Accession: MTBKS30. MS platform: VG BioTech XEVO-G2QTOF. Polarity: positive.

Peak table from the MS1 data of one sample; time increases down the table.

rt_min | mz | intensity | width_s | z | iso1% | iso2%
2.18 | 371.093 | 3.5e2 | 2 | - | - | -
2.18 | 158.003 | 2.8e2 | 3 | - | - | -
2.18 | 370.244 | 2.7e2 | 3 | - | - | -
2.18 | 168.066 | 2.2e2 | 3 | - | - | -
2.18 | 259.128 | 2.0e2 | 3 | - | - | -
2.18 | 121.087 | 2.0e2 | 3 | - | - | -
2.18 | 161.021 | 1.5e2 | 4 | - | - | -
2.18 | 799.126 | 1.5e2 | 3 | - | - | -
2.19 | 321.092 | 3.8e2 | 3 | - | - | -
2.19 | 443.151 | 2.5e2 | 3 | - | - | -
2.19 | 153.056 | 2.2e2 | 4 | - | - | -
2.19 | 175.061 | 1.8e2 | 3 | - | - | -
2.19 | 307.082 | 1.5e2 | 4 | - | - | -
2.20 | 139.004 | 3.1e2 | 3 | - | - | -
2.20 | 373.111 | 3.8e2 | 8 | - | - | -
2.20 | 110.015 | 1.5e2 | 6 | - | - | -
2.20 | 154.994 | 1.4e2 | 3 | - | - | -
2.21 | 171.993 | 2.3e2 | 17 | - | - | -
2.21 | 157.015 | 2.3e2 | 7 | - | - | -
2.22 | 151.037 | 1.9e2 | 6 | - | - | -
2.22 | 242.984 | 1.6e2 | 11 | - | - | -
2.23 | 157.050 | 3.4e2 | 8 | - | - | -
2.23 | 147.066 | 2.8e2 | 6 | - | - | -
2.23 | 250.131 | 2.4e2 | 5 | - | - | -
2.23 | 428.206 | 2.1e2 | 6 | - | - | -
2.24 | 129.056 | 2.3e2 | 8 | - | - | -
2.24 | 302.075 | 1.7e2 | 2 | - | - | -
2.25 | 113.964 | 2.4e2 | 11 | - | - | -
2.25 | 220.118 | 1.3e2 | 5 | - | - | -
2.28 | 127.040 | 2.0e2 | 7 | - | - | -
2.30 | 103.054 | 4.0e2 | 4 | - | - | -
2.30 | 202.954 | 3.3e2 | 7 | - | - | -
2.30 | 542.216 | 2.3e2 | 3 | - | - | -
2.30 | 184.981 | 1.7e2 | 6 | - | - | -
2.30 | 182.962 | 1.3e2 | 8 | - | - | -
2.31 | 135.567 | 3.7e2 | 3 | - | - | -
2.31 | 245.059 | 3.4e2 | 4 | - | - | -
2.31 | 137.060 | 2.3e2 | 3 | - | - | -
2.31 | 96.961 | 1.3e2 | 5 | - | - | -
2.32 | 130.007 | 2.0e2 | 2 | - | - | -
